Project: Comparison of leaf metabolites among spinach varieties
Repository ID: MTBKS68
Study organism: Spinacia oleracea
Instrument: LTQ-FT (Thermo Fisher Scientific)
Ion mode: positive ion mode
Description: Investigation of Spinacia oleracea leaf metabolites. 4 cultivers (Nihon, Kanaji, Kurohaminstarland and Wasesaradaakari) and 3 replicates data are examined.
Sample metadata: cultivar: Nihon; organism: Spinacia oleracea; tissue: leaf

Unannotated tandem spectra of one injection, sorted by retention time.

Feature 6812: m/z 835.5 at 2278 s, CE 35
mass/charge | RelativeIntensity
----- | -----
802.9 | 100
753.1 | 72
696.2 | 55
794.6 | 35
739.4 | 17
793.6 | 17
825.7 | 12
821.0 | 10
738.5 | 10
548.5 | 8
761.2 | 8
560.1 | 8
682.7 | 8
673.3 | 7
786.8 | 7
804.0 | 6
696.9 | 6
473.5 | 6
767.9 | 6
664.3 | 6
583.3 | 6
826.6 | 6
385.2 | 5
490.1 | 5
534.5 | 5
812.1 | 5
699.8 | 5

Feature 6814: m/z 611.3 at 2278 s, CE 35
mass/charge | RelativeIntensity
----- | -----
450.2 | 100
399.3 | 98
449.3 | 82
398.2 | 73
397.3 | 47
579.2 | 46
448.4 | 37
367.2 | 16
196.1 | 14
195.2 | 13
578.4 | 12
438.3 | 11
436.4 | 9
370.2 | 9
366.2 | 9
437.2 | 8
236.1 | 8
369.3 | 7
365.2 | 7
594.3 | 7
593.3 | 7
237.2 | 6
368.3 | 5

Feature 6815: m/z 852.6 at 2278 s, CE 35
mass/charge | RelativeIntensity
----- | -----
721.3 | 100
733.1 | 40
775.5 | 30
295.3 | 28
475.6 | 24
267.2 | 24
750.4 | 23
595.7 | 22
834.4 | 20
467.4 | 20
464.2 | 17
644.1 | 17
504.9 | 15
811.4 | 13
816.7 | 10

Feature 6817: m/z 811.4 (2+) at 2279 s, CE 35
mass/charge | RelativeIntensity
----- | -----
736.8 | 100
680.2 | 59
737.5 | 23
723.0 | 22
1165.5 | 19
666.3 | 17
788.4 | 16
681.0 | 12
1164.7 | 10
1222.5 | 10
793.6 | 10
1066.4 | 7
1166.5 | 6
789.0 | 6
728.1 | 5

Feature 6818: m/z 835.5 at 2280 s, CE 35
mass/charge | RelativeIntensity
----- | -----
696.4 | 100
802.8 | 98
803.5 | 69
794.3 | 44
753.4 | 36
752.7 | 36
682.1 | 27
780.7 | 24
697.0 | 21
744.1 | 21
817.5 | 16
452.2 | 14
761.2 | 13
796.8 | 11
695.7 | 11
590.1 | 10
825.9 | 10
698.2 | 10
438.7 | 9
821.6 | 9
739.0 | 9
472.2 | 9
786.0 | 8
532.9 | 8
794.9 | 8
739.9 | 7
573.3 | 7
818.6 | 7

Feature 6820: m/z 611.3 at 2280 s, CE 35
mass/charge | RelativeIntensity
----- | -----
449.2 | 100
450.3 | 95
399.3 | 92
398.2 | 70
397.2 | 42
579.3 | 38
448.2 | 26
578.4 | 14
195.2 | 14
437.2 | 13
438.2 | 10
367.3 | 10
366.3 | 9
196.2 | 8
370.3 | 8
236.2 | 8
365.2 | 7
436.3 | 7
369.3 | 6
593.6 | 6
368.3 | 5

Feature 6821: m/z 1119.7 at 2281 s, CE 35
mass/charge | RelativeIntensity
----- | -----
1090.6 | 100
945.3 | 20
956.9 | 7
1005.1 | 7

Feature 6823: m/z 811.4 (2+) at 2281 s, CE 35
mass/charge | RelativeIntensity
----- | -----
736.7 | 100
680.2 | 49
737.4 | 45
1165.4 | 26
788.3 | 24
681.0 | 22
723.1 | 20
793.7 | 17
666.2 | 16
1222.5 | 13
789.1 | 13
1164.4 | 12
1066.4 | 10
728.2 | 8
1166.5 | 7
995.4 | 6
667.0 | 6
1221.6 | 5
1065.4 | 5
1223.5 | 4

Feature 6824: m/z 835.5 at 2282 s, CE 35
mass/charge | RelativeIntensity
----- | -----
802.8 | 100
752.7 | 58
753.4 | 52
696.9 | 46
795.2 | 45
803.5 | 44
794.2 | 44
817.2 | 36
682.4 | 26
821.6 | 22
696.1 | 15
772.8 | 14
818.2 | 12
393.2 | 10
826.4 | 10
811.8 | 9
681.7 | 8
697.5 | 8
761.4 | 8
743.8 | 7
548.9 | 7
575.3 | 7
548.2 | 7
825.1 | 6
715.5 | 6
799.3 | 5
739.0 | 5
766.9 | 5

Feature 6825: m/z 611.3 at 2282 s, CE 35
mass/charge | RelativeIntensity
----- | -----
450.1 | 100
399.2 | 77
398.2 | 68
449.2 | 66
397.3 | 32
579.4 | 31
448.2 | 21
578.7 | 16
195.1 | 12
367.2 | 11
370.1 | 10
366.2 | 10
438.2 | 10
437.1 | 9
196.1 | 8
436.2 | 8
236.1 | 7
237.3 | 7
369.2 | 6
365.2 | 6
368.1 | 4
197.2 | 4
594.3 | 4

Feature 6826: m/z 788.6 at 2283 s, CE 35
mass/charge | RelativeIntensity
----- | -----
568.2 | 100
736.9 | 97
738.7 | 69
603.4 | 61
770.1 | 34
737.7 | 33
626.4 | 32
506.6 | 29
743.5 | 27
678.7 | 25
709.8 | 20
636.6 | 19
777.2 | 18
746.1 | 16
771.5 | 13
415.2 | 13
596.1 | 12
725.3 | 12
660.7 | 12
654.2 | 12
608.2 | 11
770.8 | 10
612.4 | 9
657.9 | 8
629.7 | 8
525.3 | 8
576.1 | 8
605.3 | 8

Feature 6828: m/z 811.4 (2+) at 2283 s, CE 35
mass/charge | RelativeIntensity
----- | -----
736.8 | 100
680.2 | 48
737.5 | 35
1165.5 | 24
680.9 | 20
666.2 | 15
788.3 | 14
789.0 | 12
722.7 | 11
1222.6 | 11
1164.5 | 9
1066.5 | 9
793.7 | 9
1166.6 | 6
1223.6 | 6
723.5 | 6
727.8 | 5

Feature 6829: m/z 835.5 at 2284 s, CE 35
mass/charge | RelativeIntensity
----- | -----
802.8 | 100
817.3 | 71
696.2 | 65
794.3 | 62
753.7 | 33
752.8 | 23
803.5 | 23
682.0 | 22
818.3 | 18
794.9 | 16
566.2 | 13
479.5 | 13
560.8 | 12
308.1 | 12
821.5 | 11
716.2 | 10
812.3 | 9
795.8 | 8
779.9 | 7
472.3 | 7
683.0 | 7
451.6 | 7
455.2 | 7
809.4 | 7
269.2 | 6
789.3 | 6
546.2 | 5
615.1 | 5

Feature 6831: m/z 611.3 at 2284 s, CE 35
mass/charge | RelativeIntensity
----- | -----
450.2 | 100
399.3 | 93
398.3 | 79
449.2 | 75
579.3 | 43
397.2 | 38
448.2 | 24
195.1 | 14
366.3 | 13
438.1 | 13
196.2 | 11
437.2 | 10
369.3 | 10
370.3 | 9
578.4 | 9
367.3 | 9
236.2 | 7
365.2 | 7
237.3 | 6
368.3 | 6
593.3 | 4
197.1 | 4

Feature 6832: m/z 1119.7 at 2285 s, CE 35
mass/charge | RelativeIntensity
----- | -----
1101.3 | 100
787.4 | 30
1073.5 | 20
859.7 | 18
1043.7 | 15

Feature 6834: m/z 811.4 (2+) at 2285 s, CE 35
mass/charge | RelativeIntensity
----- | -----
737.0 | 100
680.2 | 54
736.4 | 31
1165.5 | 21
788.3 | 17
680.9 | 16
722.8 | 16
666.4 | 15
793.7 | 12
1164.5 | 10
789.0 | 9
1066.4 | 7
728.0 | 6
1222.6 | 6
1166.6 | 5
1065.4 | 5
737.9 | 4
995.5 | 4

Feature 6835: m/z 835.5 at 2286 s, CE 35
mass/charge | RelativeIntensity
----- | -----
803.0 | 100
753.1 | 50
794.6 | 29
818.0 | 27
682.3 | 26
696.4 | 23
753.9 | 21
697.3 | 18
803.8 | 18
715.6 | 11
793.8 | 10
467.3 | 10
761.2 | 9
799.0 | 9
816.8 | 9
826.4 | 8
821.7 | 7
641.5 | 7
381.3 | 6
738.6 | 6
785.4 | 6
490.3 | 5
683.0 | 5
781.7 | 5
790.2 | 5
739.4 | 4
764.0 | 4

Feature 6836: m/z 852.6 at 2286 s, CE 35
mass/charge | RelativeIntensity
----- | -----
805.7 | 100
810.1 | 81
771.2 | 70
762.5 | 49
835.5 | 46
734.3 | 45
691.6 | 44
718.3 | 31
478.6 | 27
793.5 | 27
390.8 | 20
376.2 | 20
731.9 | 12
735.0 | 11
506.4 | 8

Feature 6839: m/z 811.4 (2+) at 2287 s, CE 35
mass/charge | RelativeIntensity
----- | -----
736.7 | 100
680.3 | 78
737.4 | 39
788.5 | 33
1165.5 | 25
722.8 | 20
666.2 | 16
793.6 | 14
1222.5 | 12
1066.5 | 10
1164.5 | 9
727.8 | 7
1221.5 | 5
1065.4 | 5
1166.6 | 4
995.4 | 4
666.9 | 4

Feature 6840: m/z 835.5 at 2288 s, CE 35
mass/charge | RelativeIntensity
----- | -----
696.2 | 100
802.7 | 75
794.3 | 61
752.8 | 50
817.4 | 43
753.5 | 39
548.2 | 37
803.9 | 28
739.0 | 23
571.2 | 21
554.1 | 18
682.9 | 18
812.9 | 17
812.2 | 13
682.3 | 12
455.2 | 11
808.5 | 10
813.7 | 10
623.3 | 8
649.6 | 8
681.0 | 8
472.1 | 8
795.0 | 8
261.3 | 7
687.8 | 7
457.3 | 7
826.8 | 7
805.3 | 7

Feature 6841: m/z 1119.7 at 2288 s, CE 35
mass/charge | RelativeIntensity
----- | -----
1093.0 | 100
1102.0 | 92
587.6 | 85
663.1 | 41
601.5 | 38
716.9 | 23

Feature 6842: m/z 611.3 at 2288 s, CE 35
mass/charge | RelativeIntensity
----- | -----
450.2 | 100
399.2 | 91
398.3 | 81
449.2 | 73
579.2 | 45
397.2 | 40
448.2 | 24
438.2 | 15
195.2 | 13
366.2 | 11
367.2 | 11
196.2 | 10
369.2 | 9
370.3 | 9
236.2 | 7
437.1 | 7
594.3 | 7
436.2 | 7
365.2 | 7
237.1 | 6
368.3 | 5
593.3 | 5
197.1 | 4
578.3 | 4

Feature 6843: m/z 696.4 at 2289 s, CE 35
mass/charge | RelativeIntensity
----- | -----
518.6 | 100
679.1 | 91
538.9 | 57
514.5 | 50
329.2 | 49
558.5 | 48
495.5 | 36
665.5 | 34
499.5 | 33
598.5 | 33
606.2 | 32
661.2 | 29
612.5 | 23
484.4 | 22
584.4 | 17
501.4 | 17
319.3 | 14
622.4 | 12

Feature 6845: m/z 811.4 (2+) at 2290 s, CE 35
mass/charge | RelativeIntensity
----- | -----
736.8 | 100
680.2 | 52
737.5 | 34
788.5 | 25
666.4 | 20
1165.5 | 19
722.8 | 15
680.9 | 15
793.6 | 10
727.9 | 9
1066.5 | 9
1222.6 | 8
1164.5 | 8
1166.5 | 6
1065.6 | 6
723.5 | 5
995.5 | 4
1221.8 | 4
1223.6 | 4

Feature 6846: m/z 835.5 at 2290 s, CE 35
mass/charge | RelativeIntensity
----- | -----
802.8 | 100
794.5 | 77
695.9 | 69
696.7 | 27
682.1 | 26
752.5 | 25
753.5 | 21
548.2 | 21
516.2 | 16
472.9 | 12
712.0 | 10
743.8 | 10
825.7 | 8
673.9 | 8
575.5 | 7
498.2 | 7
818.5 | 7
574.1 | 6
701.0 | 6
817.6 | 6
734.7 | 6
647.9 | 6
760.8 | 6
549.3 | 5
813.0 | 5
684.5 | 5
532.3 | 5
355.1 | 5

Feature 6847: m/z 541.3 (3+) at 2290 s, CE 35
mass/charge | RelativeIntensity
----- | -----
736.5 | 100
491.3 | 11
509.6 | 6
525.6 | 4

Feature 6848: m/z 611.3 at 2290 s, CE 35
mass/charge | RelativeIntensity
----- | -----
450.3 | 100
399.3 | 92
449.2 | 87
398.2 | 78
579.2 | 48
397.2 | 42
448.2 | 24
438.2 | 13
195.1 | 13
367.2 | 12
437.2 | 12
366.2 | 10
370.2 | 10
369.3 | 9
593.2 | 9
196.2 | 7
236.2 | 7
578.1 | 7
237.2 | 6
594.3 | 6
365.4 | 5
436.2 | 5
368.2 | 5
197.2 | 5
224.1 | 4

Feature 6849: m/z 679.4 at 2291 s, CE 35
mass/charge | RelativeIntensity
----- | -----
662.4 | 100
659.4 | 82
643.3 | 53
661.3 | 52
605.3 | 49
543.2 | 42
530.5 | 40
647.0 | 36
504.5 | 35
465.3 | 35
467.3 | 34
499.0 | 25
415.2 | 23
606.1 | 23
306.1 | 23
491.4 | 19
579.4 | 13
308.1 | 11
522.2 | 10
413.2 | 7
476.1 | 7
565.4 | 7
665.9 | 7
318.6 | 5

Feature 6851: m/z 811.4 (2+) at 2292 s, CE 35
mass/charge | RelativeIntensity
----- | -----
736.8 | 100
680.2 | 46
788.5 | 25
681.0 | 22
737.6 | 21
1165.5 | 17
793.6 | 12
722.7 | 11
666.2 | 10
1164.7 | 10
1222.5 | 9
1066.5 | 8
727.8 | 5
1065.6 | 5

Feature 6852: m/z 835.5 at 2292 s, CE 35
mass/charge | RelativeIntensity
----- | -----
802.8 | 100
752.7 | 55
696.4 | 29
548.3 | 22
738.8 | 21
514.2 | 20
794.6 | 20
753.4 | 16
583.3 | 14
795.4 | 14
549.7 | 14
825.8 | 13
803.4 | 13
818.1 | 13
682.8 | 13
793.7 | 12
715.5 | 11
697.5 | 10
718.1 | 9
573.0 | 8
554.4 | 7
817.2 | 6
308.2 | 6
539.1 | 6
660.3 | 6
821.2 | 5
809.6 | 5
687.3 | 5

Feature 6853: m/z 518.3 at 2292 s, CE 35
mass/charge | RelativeIntensity
----- | -----
500.4 | 100
184.1 | 36

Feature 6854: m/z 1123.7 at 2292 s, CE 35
mass/charge | RelativeIntensity
----- | -----
1066.6 | 100
1106.6 | 26
1065.9 | 13
995.6 | 7
1038.6 | 4
1096.7 | 4

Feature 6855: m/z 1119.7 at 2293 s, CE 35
mass/charge | RelativeIntensity
----- | -----
1074.6 | 100
1008.3 | 66
795.6 | 47
722.8 | 46

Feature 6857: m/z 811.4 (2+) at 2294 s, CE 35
mass/charge | RelativeIntensity
----- | -----
737.0 | 100
680.3 | 45
788.5 | 18
1165.5 | 18
680.9 | 16
666.2 | 11
722.7 | 10
793.6 | 10
1066.5 | 8
1164.5 | 7
1222.5 | 6
1166.6 | 6
728.3 | 6
667.0 | 5
723.5 | 5
1065.5 | 5
1221.7 | 5

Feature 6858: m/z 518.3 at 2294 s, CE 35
mass/charge | RelativeIntensity
----- | -----
500.4 | 100
184.1 | 40

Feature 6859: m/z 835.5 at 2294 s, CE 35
mass/charge | RelativeIntensity
----- | -----
802.8 | 100
696.2 | 86
753.3 | 71
803.9 | 60
738.9 | 43
548.5 | 40
818.4 | 38
794.3 | 26
795.4 | 26
492.4 | 24
704.6 | 24
689.3 | 20
781.4 | 19
538.5 | 18
817.5 | 17
769.2 | 15
579.5 | 14
697.5 | 14
790.3 | 14
396.3 | 14
808.2 | 13
481.5 | 13
731.7 | 12
744.0 | 12
681.6 | 12
812.4 | 11
633.5 | 11
759.5 | 10

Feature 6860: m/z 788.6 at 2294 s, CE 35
mass/charge | RelativeIntensity
----- | -----
737.0 | 100
548.1 | 82
770.3 | 32
603.5 | 29
524.6 | 28
251.1 | 26
503.7 | 14
690.8 | 14
487.6 | 13
742.4 | 12
400.2 | 12
653.8 | 10
626.7 | 9
478.5 | 9
680.0 | 8
563.4 | 8
506.8 | 7
752.5 | 7
671.8 | 6
652.7 | 5
680.9 | 5
413.3 | 4

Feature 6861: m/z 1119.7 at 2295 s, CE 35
mass/charge | RelativeIntensity
----- | -----
941.5 | 100
596.2 | 69
956.5 | 56
373.2 | 54
779.9 | 50
517.3 | 31
1008.6 | 20

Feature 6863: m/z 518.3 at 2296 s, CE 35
mass/charge | RelativeIntensity
----- | -----
500.3 | 100
184.2 | 35

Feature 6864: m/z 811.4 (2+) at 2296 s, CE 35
mass/charge | RelativeIntensity
----- | -----
736.7 | 100
680.6 | 48
737.5 | 34
679.9 | 23
1165.5 | 17
788.3 | 16
666.2 | 13
722.8 | 12
789.0 | 11
1222.6 | 10
1164.5 | 9
793.6 | 9
1066.4 | 7
1166.5 | 7
728.1 | 6
723.5 | 6
1221.7 | 5
802.1 | 5
794.5 | 4
308.3 | 4

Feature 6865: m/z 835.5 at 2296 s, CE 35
mass/charge | RelativeIntensity
----- | -----
802.9 | 100
753.0 | 58
696.2 | 53
817.4 | 36
753.9 | 35
793.6 | 33
682.3 | 32
818.3 | 26
649.6 | 26
794.4 | 22
812.3 | 21
549.2 | 20
752.3 | 20
785.6 | 19
789.6 | 15
697.2 | 14
795.0 | 13
654.7 | 10
808.4 | 10
734.2 | 10
579.3 | 10
809.5 | 10
584.7 | 9
775.2 | 9
507.3 | 9
736.5 | 8
804.9 | 8
739.9 | 8

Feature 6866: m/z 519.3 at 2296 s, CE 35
mass/charge | RelativeIntensity
----- | -----
501.3 | 100
184.2 | 31
185.2 | 7
500.4 | 5

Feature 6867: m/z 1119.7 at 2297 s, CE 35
mass/charge | RelativeIntensity
----- | -----
984.9 | 100
593.4 | 99
863.5 | 78
477.4 | 62
762.3 | 56
467.5 | 29
777.2 | 22
556.4 | 16

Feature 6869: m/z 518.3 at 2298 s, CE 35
mass/charge | RelativeIntensity
----- | -----
500.3 | 100
184.2 | 31

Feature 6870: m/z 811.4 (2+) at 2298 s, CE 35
mass/charge | RelativeIntensity
----- | -----
736.9 | 100
680.2 | 43
788.5 | 19
1165.5 | 17
666.4 | 17
681.0 | 16
722.8 | 9
1222.6 | 8
1164.5 | 7
794.0 | 7
723.5 | 6
1065.6 | 6
1066.5 | 5
1166.5 | 5
728.2 | 5
737.9 | 5

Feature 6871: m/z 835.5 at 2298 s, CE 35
mass/charge | RelativeIntensity
----- | -----
803.1 | 100
696.2 | 43
794.7 | 42
752.9 | 23
549.0 | 22
818.3 | 19
803.9 | 13
696.9 | 10
739.0 | 10
682.5 | 9
549.9 | 9
724.8 | 8
825.7 | 8
683.5 | 7
752.3 | 6
792.3 | 5
756.8 | 4
795.4 | 4

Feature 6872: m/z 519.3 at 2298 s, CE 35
mass/charge | RelativeIntensity
----- | -----
501.3 | 100
184.1 | 27
185.1 | 8

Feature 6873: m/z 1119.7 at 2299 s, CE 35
mass/charge | RelativeIntensity
----- | -----
675.5 | 100
1077.5 | 52
1045.3 | 50
960.9 | 44

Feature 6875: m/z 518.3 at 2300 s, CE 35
mass/charge | RelativeIntensity
----- | -----
500.4 | 100
184.2 | 37

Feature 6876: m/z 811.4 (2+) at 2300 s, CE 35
mass/charge | RelativeIntensity
----- | -----
736.7 | 100
680.4 | 51
737.4 | 24
788.5 | 19
1165.5 | 19
723.2 | 15
666.4 | 14
679.8 | 11
1066.4 | 11
793.6 | 10
1164.5 | 9
1222.5 | 8
1166.6 | 6
1065.3 | 4
722.4 | 4
995.5 | 4
1221.5 | 4

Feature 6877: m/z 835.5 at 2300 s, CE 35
mass/charge | RelativeIntensity
----- | -----
802.9 | 100
752.9 | 63
794.4 | 62
696.3 | 34
817.7 | 34
803.8 | 30
753.9 | 26
739.6 | 24
795.0 | 18
687.4 | 15
682.4 | 14
697.1 | 10
704.2 | 10
341.2 | 10
754.8 | 10
745.1 | 10
812.4 | 9
805.5 | 9
645.1 | 8
726.5 | 8
732.3 | 8
503.7 | 7
747.4 | 7
554.4 | 7
782.8 | 7
781.7 | 6
575.5 | 6
654.6 | 6
